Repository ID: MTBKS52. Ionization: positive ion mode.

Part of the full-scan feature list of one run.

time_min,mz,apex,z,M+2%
10.49,129.050,6.1e0,-,-
10.50,100.014,1.2e1,-,-
10.51,125.997,4.1e0,-,-
10.51,350.243,3.0e0,-,-
10.52,110.021,6.7e1,-,-
10.52,158.008,2.3e1,-,-
10.52,112.523,2.0e1,-,-
10.54,112.518,2.2e1,-,-
10.54,181.128,2.2e1,-,-
10.54,113.967,4.3e1,-,-
10.55,148.968,5.1e0,-,-
10.56,337.236,1.6e1,-,-
10.58,167.989,5.1e0,-,-
10.59,110.020,5.9e1,-,-
10.59,128.946,1.5e1,-,-
10.59,113.512,4.3e0,-,-
10.60,186.967,1.0e2,-,-
10.60,130.973,6.4e1,-,-
10.60,110.521,1.0e1,-,-
10.61,1032.591,1.8e1,-,-
10.61,200.003,6.6e0,-,-
10.62,699.391,3.0e1,-,-
10.62,113.025,1.7e1,-,-
10.63,699.357,4.0e1,-,-
10.63,100.511,3.8e1,-,-
10.63,159.970,2.0e1,-,-
10.63,101.088,7.8e0,-,-
10.65,145.972,8.4e0,-,-
10.66,147.051,4.1e0,-,-
10.67,111.523,4.0e1,-,-
10.67,172.013,1.2e1,-,-
10.67,144.979,9.1e0,-,-
10.68,111.517,3.3e1,-,-
10.68,100.017,1.3e1,-,-
10.69,141.968,6.5e1,-,-
10.69,155.978,6.1e0,-,-
10.70,113.016,2.4e1,-,-
10.71,130.972,6.2e1,-,-
10.71,519.366,2.4e1,-,-
10.71,110.523,9.1e0,-,-
10.71,141.016,8.1e0,-,-
10.72,158.007,2.4e1,-,-
10.74,187.961,8.3e0,-,-
10.74,306.891,7.1e0,-,-
10.74,143.046,6.0e0,-,-
10.74,173.971,4.1e0,-,-
10.74,112.623,4.1e0,-,-
10.76,102.100,7.1e0,-,-
10.76,140.946,4.1e0,-,-
10.76,101.045,6.8e0,-,-
10.76,112.117,3.4e0,-,-
10.77,353.265,2.7e1,-,-
10.79,139.989,2.8e1,-,-
10.79,100.506,2.7e1,-,-
10.81,236.955,1.3e1,-,-
10.81,108.025,3.0e0,-,-
10.82,112.522,2.4e1,-,-
10.82,139.019,1.5e1,-,-
10.82,170.001,8.1e0,-,-
10.84,518.322,4.6e1,-,-
10.85,159.990,7.8e0,-,-
10.85,254.908,6.1e0,-,-
10.86,100.512,3.6e1,-,-
10.87,101.068,2.0e1,-,-
10.87,115.970,1.4e1,-,-
10.88,184.990,7.6e1,-,-
10.88,128.962,3.5e1,-,-
10.88,139.031,9.1e0,-,-
10.89,112.963,1.3e1,-,-
10.91,146.994,5.5e0,-,-
10.92,141.965,7.4e1,-,-
10.93,186.969,9.0e1,-,-
10.93,110.022,7.3e1,-,-
10.93,113.021,3.4e1,-,-
10.93,102.026,1.1e1,-,-
10.94,112.523,2.1e1,-,-
10.94,101.069,1.9e1,-,-
10.95,101.015,7.1e0,-,-
10.97,110.523,1.1e1,-,-
10.98,113.972,3.0e1,-,-
10.98,139.976,1.7e1,-,-
10.98,111.526,5.0e1,-,-
10.98,241.881,2.4e1,-,-
10.98,236.953,1.2e1,-,-
10.98,185.104,4.1e0,-,-
10.99,137.992,5.1e0,-,-
11.00,115.103,3.0e0,-,-
11.01,100.513,3.2e1,-,-
11.01,391.278,7.1e0,-,-
11.02,303.898,1.2e1,-,-
11.02,102.105,9.5e0,-,-
11.03,186.972,8.6e1,-,-
11.04,130.967,5.5e1,-,-
11.05,141.005,2.1e1,-,-
11.05,114.027,6.0e0,-,-
11.07,111.523,5.1e1,-,-
11.07,149.957,1.5e1,-,-
11.10,154.963,9.2e0,-,-
11.10,129.049,4.6e0,-,-
11.14,141.964,8.2e1,-,-
11.14,128.960,2.9e1,-,-
11.15,125.974,9.1e0,-,-
11.16,112.519,2.5e1,-,-
11.16,145.953,2.2e1,-,-
11.16,114.972,8.1e0,-,-
11.17,236.949,1.2e1,-,-
11.17,112.955,4.1e0,-,-
11.18,130.973,4.3e1,-,-
11.18,153.983,1.5e1,-,-
11.20,113.967,2.9e1,-,-
11.20,102.509,7.1e0,-,-
11.21,291.216,1.4e1,-,-
11.23,353.278,2.3e1,-,-
11.23,125.982,6.1e0,-,-
11.23,146.975,5.7e0,-,-
11.24,141.967,6.8e1,-,-
11.24,204.963,4.1e0,-,-
11.26,113.023,2.4e1,-,-
11.26,113.015,2.2e1,-,-
11.26,156.992,1.6e1,-,-
11.26,169.991,1.3e1,-,-
11.27,112.969,1.5e1,-,-
11.27,178.996,7.1e0,-,-
11.27,129.042,4.1e0,-,-
11.28,142.979,1.3e1,-,-
11.30,110.526,1.0e1,-,-
11.31,115.963,1.0e1,-,-
11.31,102.101,7.5e0,-,-
11.31,125.966,7.4e0,-,-
11.31,128.971,1.6e1,-,-
11.31,165.992,1.5e1,-,-
11.32,130.969,3.8e1,-,-
11.32,102.036,1.3e1,-,-
11.32,101.511,1.1e1,-,-
11.32,102.511,7.1e0,-,-
11.36,186.969,9.3e1,-,-
11.36,184.989,7.5e1,-,-
11.36,201.966,3.0e0,-,-
11.37,172.970,1.3e1,-,-
11.42,100.513,4.1e1,-,-
11.42,236.943,8.3e0,-,-
11.42,110.517,8.1e0,-,-
11.43,130.970,4.3e1,-,-
11.43,100.510,3.8e1,-,-
11.44,111.526,5.2e1,-,-
11.44,185.996,1.3e1,-,-
11.45,157.999,2.9e1,-,-
11.47,111.521,4.0e1,-,-
11.47,128.955,1.8e1,-,-
11.48,147.965,1.0e1,-,-
11.49,184.993,8.6e1,-,-
11.49,357.303,9.1e0,-,-
11.50,157.032,5.3e0,-,-
11.51,143.965,3.7e1,-,-
11.52,184.990,8.2e1,-,-
11.52,113.969,2.9e1,-,-
11.52,479.302,2.6e1,-,-
11.53,112.518,2.6e1,-,-
11.53,140.959,1.2e1,-,-
11.54,113.019,2.7e1,-,-
11.55,110.022,7.2e1,-,-
11.57,159.980,1.6e1,-,-
11.57,354.265,8.9e0,-,-
11.58,110.524,1.1e1,-,-
11.58,145.949,1.5e1,-,-
11.58,126.974,6.7e0,-,-
11.59,130.972,3.3e1,-,-
11.59,158.014,2.2e1,-,-
11.60,128.959,2.6e1,-,-
11.60,156.963,9.2e0,-,-
11.60,102.511,8.7e0,-,-
11.61,521.357,5.1e1,-,-
11.62,353.316,1.5e1,-,-
11.63,100.016,2.2e1,-,-
11.65,111.523,4.9e1,-,-
11.65,102.031,1.8e1,-,-
11.66,184.991,8.4e1,-,-
11.67,478.309,1.0e2,-,-
11.68,113.021,3.4e1,-,-
11.69,130.976,3.2e1,-,-
11.69,101.074,2.1e1,-,-
11.69,144.980,1.3e1,-,-
11.69,101.042,7.1e0,-,-
11.69,224.983,6.1e0,-,-
11.70,139.034,7.3e0,-,-
11.71,125.968,1.0e1,-,-
11.71,166.982,9.0e0,-,-
11.72,353.279,4.3e1,-,-
11.72,100.510,3.9e1,-,-
11.72,102.513,1.8e1,-,-
11.72,151.951,9.1e0,-,-
11.73,114.015,8.5e0,-,-
11.74,156.975,1.5e1,-,-
11.74,195.987,1.5e1,-,-
11.74,151.997,6.1e0,-,-
11.75,141.966,6.8e1,-,-
11.76,111.523,5.7e1,-,-
11.76,112.519,2.9e1,-,-
11.76,186.011,6.2e0,-,-
11.77,119.063,7.1e0,-,-
